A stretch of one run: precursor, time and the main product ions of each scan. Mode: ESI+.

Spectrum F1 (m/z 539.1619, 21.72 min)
90.973:8 132.909:10 149.060:30 149.909:18 150.908:7 166.872:23 167.933:7 184.050:6 195.018:15 213.048:16 222.018:12 223.019:6 224.983:7 240.036:17 244.956:8 280.982:15 281.952:6 282.974:22 284.004:62 296.909:6 298.980:32 299.983:70 301.016:100 302.009:72 338.804:8 341.243:9 345.925:21 347.951:15 358.099:13 358.936:7 360.063:6 404.022:9 417.187:25 418.010:28 433.111:8 440.198:6

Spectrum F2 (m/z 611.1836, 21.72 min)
72.899:31 91.000:13 162.991:8 166.848:10 220.914:29 222.201:69 223.048:8 224.894:7 239.077:20 240.134:10 269.970:8 280.945:17 282.039:40 284.790:100 285.921:94 291.705:8 294.065:10 299.050:21 300.163:30 301.835:14 329.200:11 336.250:14 338.861:8 342.877:17 345.038:8 345.943:8 355.044:58 356.048:59 377.371:12 401.925:26 410.311:20 411.146:16 416.017:12 418.937:7 489.246:9 535.288:14

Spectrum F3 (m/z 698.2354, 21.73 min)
68.974:5 84.949:26 86.943:8 97.019:9 127.042:16 140.955:100 144.942:70 152.975:13 180.169:6 210.996:7 254.824:11 287.058:4 288.968:10 302.944:6 317.897:7 333.304:7 410.278:7

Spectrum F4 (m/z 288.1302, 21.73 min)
68.918:10 80.951:8 83.960:8 87.020:9 87.990:37 95.070:11 100.009:17 101.075:64 103.014:14 109.111:16 112.971:100 115.983:15 121.005:9 123.003:41 124.989:13 126.018:9 129.159:10 134.971:8 138.154:9 143.966:49 151.164:13 153.134:8 155.103:9 169.076:21 175.005:16 195.117:8 196.006:9 198.036:15 207.122:15 217.177:17 224.035:10 235.061:19 252.940:9 256.149:14 270.199:8 271.105:10

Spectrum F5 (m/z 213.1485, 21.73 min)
54.999:5 56.941:9 67.031:3 68.973:8 73.020:3 78.883:6 80.947:3 83.035:9 84.872:100 92.982:16 95.001:11 97.041:13 99.028:5 106.969:13 109.084:13 110.020:8 110.937:9 116.859:9 119.067:6 121.013:22 123.005:12 125.019:9 130.990:3 135.023:14 137.032:10 139.061:6 148.952:15 150.984:3 152.956:10 158.990:6 164.932:3 167.063:7 177.127:5 180.946:3 184.935:2 195.164:12

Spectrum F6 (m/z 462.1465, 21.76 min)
72.964:9 91.007:11 105.028:4 148.983:18 159.030:3 166.887:5 223.047:7 224.932:13 284.860:2 324.997:7 340.972:38 342.231:3 343.015:2 356.159:2 358.189:11 358.923:100 373.000:2 429.132:4

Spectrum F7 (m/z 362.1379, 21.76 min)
69.950:42 74.029:3 86.027:19 87.951:4 97.943:2 100.028:7 104.013:17 114.043:3 116.070:3 132.175:5 136.915:2 140.981:2 142.980:2 155.976:2 159.048:2 183.196:4 184.928:26 185.998:2 187.040:3 188.066:2 197.014:4 198.935:3 201.136:21 203.143:10 213.056:5 229.102:5 231.160:100 234.060:2 255.854:3 261.929:4 284.897:3 304.031:2 330.064:4

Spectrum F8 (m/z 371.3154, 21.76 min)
57.014:26 71.050:24 86.011:20 96.875:16 99.040:11 100.924:83 108.993:8 110.018:6 111.022:100 128.897:83 131.070:7 142.982:25 147.026:58 156.065:9 160.982:6 164.845:12 167.113:7 190.927:6 201.857:6 202.916:7 205.122:9 215.115:6 222.984:14 231.834:7 245.930:6 250.936:8 256.002:9 268.279:10 272.019:5 285.024:31 298.931:8 307.203:6 308.015:12 321.243:8 326.195:11 339.122:21

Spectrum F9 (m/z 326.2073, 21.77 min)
68.963:3 69.979:60 85.080:4 86.973:4 100.041:9 107.143:4 109.055:6 113.987:3 116.020:19 135.093:4 136.911:4 138.131:6 139.902:3 160.811:4 165.927:5 166.998:5 177.093:6 183.066:60 187.051:6 195.807:5 198.920:3 210.105:4 211.142:13 213.135:100 217.013:3 223.919:8 234.026:4 240.137:6 244.994:6 247.984:5 254.080:4 255.046:3 256.049:4 265.950:10 293.939:10 322.858:4

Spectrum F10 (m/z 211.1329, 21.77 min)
64.938:5 70.044:6 71.005:5 80.970:23 82.962:17 84.985:11 88.916:5 93.101:8 94.975:42 97.090:8 98.942:31 105.018:19 107.021:36 109.028:48 119.009:10 120.964:11 123.126:23 125.043:18 127.004:5 133.098:24 135.035:100 136.967:15 138.043:5 139.128:5 141.978:10 147.018:18 149.050:8 151.045:57 152.956:17 157.034:6 164.931:22 169.036:11 175.197:6 178.929:32 183.208:16 193.131:8

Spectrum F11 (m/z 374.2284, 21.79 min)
84.020:6 85.058:2 85.961:63 86.893:5 101.961:13 116.069:2 128.991:20 130.033:4 131.999:29 147.958:4 152.984:2 169.064:2 170.007:10 177.043:2 181.044:5 197.060:71 199.136:8 200.970:4 215.070:100 225.206:2 227.107:4 243.004:5 243.988:2 245.291:3 278.932:2

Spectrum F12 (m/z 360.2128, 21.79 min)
70.059:18 71.939:18 74.032:4 83.957:6 85.998:76 87.088:4 88.064:15 101.897:11 105.002:20 116.079:12 132.058:28 138.068:7 155.079:5 156.036:12 162.977:36 181.103:9 182.997:92 183.985:4 185.036:10 192.998:4 199.208:14 201.034:100 204.068:5 208.971:4 211.127:8 215.180:7 217.072:5 227.164:4 229.112:13 231.050:9 235.031:4 247.095:8 281.953:10 283.046:9 314.139:4 342.087:8

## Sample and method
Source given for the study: grassland soil
Instrument: Orbitrap Fusion
Preparation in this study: Soil extracted with water; analysed by LC-MS on an Orbitrap Fusion.
Study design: Water extract of grassland soil from a prairie biological station was analysed by LC-MS as a tutorial dataset.
This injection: material: soil; extract: water; setting: prairie grassland; method: Orbitrap Fusion
Study: Konza Prairie soil LCMS analysis
